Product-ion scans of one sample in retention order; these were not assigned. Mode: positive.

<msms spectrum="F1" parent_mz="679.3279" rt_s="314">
<x>107.0851 184.0718 185.1157 233.0695 335.2179 453.3260 640.9858 662.4031 676.3866 676.8983 677.3053 677.3530 677.4360 679.3321</x>
<relInt>12.4 41.8 19.4 12.7 11.9 11.9 12.4 12.4 29.4 24.3 18.3 46.4 41.5 100.0</relInt>
</msms>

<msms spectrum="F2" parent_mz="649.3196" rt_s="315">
<x>173.1341 215.1316 222.0943 223.1257 241.1409 323.2578 335.2135 461.2172 591.3570 645.8603 646.4348 647.3450 647.4195 649.3202</x>
<relInt>10.7 15.6 10.1 9.7 12.5 10.7 11.1 9.7 8.5 8.7 15.0 19.8 23.8 100.0</relInt>
</msms>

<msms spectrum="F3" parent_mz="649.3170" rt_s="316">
<x>133.0872 191.1080 197.1177 201.1133 249.0675 249.1059 336.2218 337.2289 646.3300 646.3830 646.4125 647.3688 647.4109 649.3213</x>
<relInt>14.6 10.6 11.5 14.1 12.7 10.8 14.1 10.1 12.9 17.1 15.5 37.1 20.7 100.0</relInt>
</msms>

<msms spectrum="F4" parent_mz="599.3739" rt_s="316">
<x>109.1006 189.1123 227.1275 294.1168 321.1723 337.2705 397.2253 399.2469 441.2442 473.2703 579.2314 596.3313 597.3354 599.3769</x>
<relInt>8.5 8.5 20.0 9.3 9.5 13.4 8.9 10.1 9.7 7.9 9.1 19.4 36.6 100.0</relInt>
</msms>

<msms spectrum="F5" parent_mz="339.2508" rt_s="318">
<x>240.0675 242.0885 246.1445 256.0658 259.0868 263.0796 286.0972 293.2289 303.1650 317.6978 321.3126 335.0978 337.2421 339.2477</x>
<relInt>8.9 10.2 8.5 8.9 8.5 9.5 9.5 9.5 20.3 9.2 8.9 9.8 28.5 100.0</relInt>
</msms>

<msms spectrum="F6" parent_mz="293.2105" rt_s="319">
<x>87.0911 91.0665 99.0438 112.9927 119.0827 120.0786 123.0481 137.0606 163.1088 177.0680 177.1229 277.2204 291.1939 293.2084</x>
<relInt>8.8 8.8 9.4 10.7 7.9 8.2 7.2 9.7 7.9 6.9 7.2 15.7 11.3 100.0</relInt>
</msms>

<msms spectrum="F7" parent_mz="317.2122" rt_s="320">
<x>93.0702 123.1154 145.1040 149.1347 174.1042 201.1637 223.0633 225.0450 253.1879 253.2530 282.2764 300.2113 315.2297 317.2131</x>
<relInt>9.1 15.2 14.8 9.1 8.9 11.8 10.7 12.4 13.4 9.5 11.8 9.9 9.7 100.0</relInt>
</msms>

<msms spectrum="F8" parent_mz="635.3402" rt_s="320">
<x>83.0858 167.0996 261.1392 307.1922 319.2207 413.2246 447.2376 596.3406 619.8939 631.8530 632.3593 632.8937 633.3462 635.3398</x>
<relInt>11.1 9.4 9.2 8.3 11.5 8.1 15.7 7.9 7.7 9.6 19.4 10.0 33.2 100.0</relInt>
</msms>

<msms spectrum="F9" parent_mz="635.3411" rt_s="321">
<x>119.0856 249.1088 289.1384 313.3058 319.2252 447.2338 468.7311 583.2858 631.4246 632.3499 632.8642 633.3578 633.4263 635.3395</x>
<relInt>7.9 8.3 7.0 8.4 9.9 18.5 7.0 7.5 7.0 15.1 14.2 37.0 9.5 100.0</relInt>
</msms>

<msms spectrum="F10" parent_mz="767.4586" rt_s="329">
<x>135.1146 199.1338 215.1253 227.1344 335.2223 580.3596 634.4251 764.4041 764.4491 764.4896 764.9644 765.3546 765.4495 767.4575</x>
<relInt>10.0 14.2 16.0 11.4 12.2 11.0 10.0 10.8 15.4 10.6 18.2 12.4 49.2 100.0</relInt>
</msms>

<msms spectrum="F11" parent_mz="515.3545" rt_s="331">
<x>89.0659 104.1090 125.0953 133.0887 149.0969 179.1440 180.0891 184.0728 319.2173 492.1811 496.3262 512.3372 513.3416 515.3571</x>
<relInt>2.5 2.8 2.8 4.6 2.5 2.6 3.7 8.6 2.6 2.6 2.8 4.0 46.4 100.0</relInt>
</msms>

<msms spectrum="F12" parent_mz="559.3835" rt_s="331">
<x>109.0771 109.0995 165.0486 217.0424 245.0738 321.2524 345.1611 525.3467 529.8056 539.3472 556.3570 557.3016 557.3690 559.3774</x>
<relInt>4.5 5.9 4.9 5.7 5.0 4.3 5.2 6.9 4.6 4.2 7.8 7.8 29.0 100.0</relInt>
</msms>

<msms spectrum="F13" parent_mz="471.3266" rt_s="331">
<x>81.0699 105.0672 173.0975 226.0755 258.1862 301.2312 405.1591 410.1752 423.1624 424.2445 468.3001 469.2685 469.3152 471.3313</x>
<relInt>6.5 9.2 7.9 6.7 7.7 6.5 7.3 7.3 9.6 7.3 7.1 8.4 22.0 100.0</relInt>
</msms>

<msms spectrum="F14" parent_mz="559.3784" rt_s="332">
<x>169.0887 245.1348 291.2323 313.2791 345.1840 369.2251 419.2377 429.2447 499.3723 505.3636 556.3708 557.3054 557.3643 559.3817</x>
<relInt>6.1 7.0 5.6 9.5 4.8 5.2 4.9 6.0 7.1 6.2 6.0 8.1 30.1 100.0</relInt>
</msms>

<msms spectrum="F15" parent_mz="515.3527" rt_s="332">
<x>99.0342 121.1014 169.1001 241.1236 257.1703 353.2886 357.1881 483.2424 512.3214 512.3435 513.2422 513.2835 513.3440 515.3546</x>
<relInt>5.1 5.1 5.0 6.8 5.5 5.5 5.0 5.3 7.1 10.4 6.5 7.6 43.3 100.0</relInt>
</msms>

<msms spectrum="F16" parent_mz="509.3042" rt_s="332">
<x>89.0613 175.1100 206.0732 251.1816 263.8593 305.2453 323.2559 325.2762 343.2830 433.6719 506.2922 507.2880 507.3288 509.3065</x>
<relInt>10.5 11.1 10.2 10.2 10.5 10.8 10.2 24.7 16.6 12.2 10.8 31.3 14.1 100.0</relInt>
</msms>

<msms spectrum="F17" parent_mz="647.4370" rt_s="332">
<x>133.0892 163.0761 227.1280 259.1680 335.2197 603.3928 644.0197 644.3522 644.4002 644.8647 645.3032 645.3577 645.4260 647.4323</x>
<relInt>9.7 8.0 8.3 8.6 9.7 8.0 7.6 9.2 7.6 9.2 8.9 9.1 26.6 100.0</relInt>
</msms>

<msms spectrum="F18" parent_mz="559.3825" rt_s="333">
<x>147.0812 161.1298 173.0981 227.1276 245.1422 305.2457 338.2066 401.2248 521.3336 556.3513 557.3076 557.3675 557.4272 559.3846</x>
<relInt>4.8 4.9 5.0 9.0 6.2 7.5 5.0 5.1 5.9 10.6 12.5 39.8 5.4 100.0</relInt>
</msms>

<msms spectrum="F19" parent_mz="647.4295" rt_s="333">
<x>83.0812 137.1336 141.0935 241.1294 259.1693 287.1624 381.2388 437.1892 610.4182 644.0071 644.3961 645.3615 645.4100 647.4356</x>
<relInt>7.0 9.6 8.1 7.4 30.6 7.4 6.8 8.5 7.0 12.4 8.3 32.1 26.5 100.0</relInt>
</msms>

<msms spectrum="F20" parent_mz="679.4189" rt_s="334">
<x>149.1333 184.0743 185.1159 213.1121 255.1233 263.2358 389.2016 491.3054 645.3284 675.8881 676.3922 676.4699 677.3887 679.4120</x>
<relInt>14.2 19.8 10.9 9.1 9.6 13.1 9.8 21.6 9.3 10.4 12.9 9.3 45.6 100.0</relInt>
</msms>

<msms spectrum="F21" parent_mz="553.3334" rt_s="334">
<x>107.0851 195.1460 223.1257 227.1342 245.1397 245.2264 291.1971 333.2052 371.1621 491.3079 537.3187 550.3963 551.3235 553.3359</x>
<relInt>11.7 10.0 11.2 15.5 13.5 16.6 14.3 10.3 9.2 8.6 14.3 10.3 22.4 100.0</relInt>
</msms>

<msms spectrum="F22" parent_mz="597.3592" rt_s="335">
<x>95.0867 149.1326 277.1981 291.1977 327.1945 331.1907 337.2686 338.2785 351.1862 594.3365 595.2888 595.3463 595.3932 597.3584</x>
<relInt>16.7 11.8 12.3 14.5 17.8 26.6 14.5 15.3 13.4 28.0 15.9 47.4 15.6 100.0</relInt>
</msms>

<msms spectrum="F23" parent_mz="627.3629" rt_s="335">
<x>89.0579 97.1030 121.1008 133.0872 180.1344 215.1283 359.2646 542.0069 598.3522 624.0311 624.3166 624.4324 625.3292 625.3594</x>
<relInt>11.2 13.1 13.1 19.3 12.0 13.4 12.8 13.4 11.2 100.0 20.8 12.0 40.4 32.6</relInt>
</msms>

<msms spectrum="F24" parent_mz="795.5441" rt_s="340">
<x>123.1268 391.2220 408.3179 421.2230 538.2623 791.4588 791.5068 791.5735 791.9496 792.4269 792.5040 793.4322 793.4713 795.5480</x>
<relInt>10.6 9.4 11.1 10.9 9.6 22.0 24.6 15.2 20.8 27.1 26.3 21.3 37.7 100.0</relInt>
</msms>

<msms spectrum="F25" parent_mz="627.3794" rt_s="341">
<x>165.1270 189.1163 245.9442 277.0877 307.2649 331.9601 609.4257 624.0329 624.3352 625.0361 625.3238 625.3712 625.8561 627.3807</x>
<relInt>11.3 15.0 18.0 12.4 11.1 22.4 11.6 100.0 11.3 27.6 26.0 29.1 25.8 68.6</relInt>
</msms>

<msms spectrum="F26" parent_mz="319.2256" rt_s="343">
<x>80.0617 95.0850 99.0776 108.0527 131.0886 178.1184 216.1208 253.1956 257.0616 271.2202 272.2130 301.2139 302.2328 319.2242</x>
<relInt>8.3 8.6 6.4 6.4 7.0 6.7 8.6 13.9 9.9 13.6 9.6 8.0 7.0 100.0</relInt>
</msms>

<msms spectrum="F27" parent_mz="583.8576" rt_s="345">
<x>117.0920 125.0985 204.1506 227.1257 263.2417 307.2663 323.2550 563.8655 569.3297 580.3213 581.3499 581.8397 582.3411 583.8596</x>
<relInt>19.8 21.2 19.8 19.8 17.9 70.3 20.2 23.1 22.3 19.4 48.7 35.2 30.0 100.0</relInt>
</msms>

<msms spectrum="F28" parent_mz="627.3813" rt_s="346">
<x>251.0899 255.2339 307.2683 316.2845 338.2635 607.3804 623.0326 624.0383 624.3785 624.8778 625.0238 625.3945 625.8721 627.3817</x>
<relInt>14.1 14.6 16.3 79.2 21.0 15.6 18.2 69.8 15.8 12.7 19.8 26.0 20.0 100.0</relInt>
</msms>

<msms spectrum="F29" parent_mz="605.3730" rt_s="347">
<x>87.0439 97.0994 133.0872 171.1402 307.2623 338.2662 590.3484 602.3511 602.3785 602.8766 603.3539 603.4045 603.8624 605.3701</x>
<relInt>10.9 13.2 10.9 11.1 33.8 21.6 10.1 14.1 17.6 19.7 27.3 27.9 17.6 100.0</relInt>
</msms>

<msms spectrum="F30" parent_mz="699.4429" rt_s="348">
<x>177.0868 181.1235 214.1717 227.1275 307.2634 369.1833 372.2059 382.3600 547.3403 605.4161 696.4037 697.4085 697.9064 699.4459</x>
<relInt>8.5 10.2 8.5 11.4 11.9 13.1 8.5 9.1 8.7 8.9 12.1 22.0 18.6 100.0</relInt>
</msms>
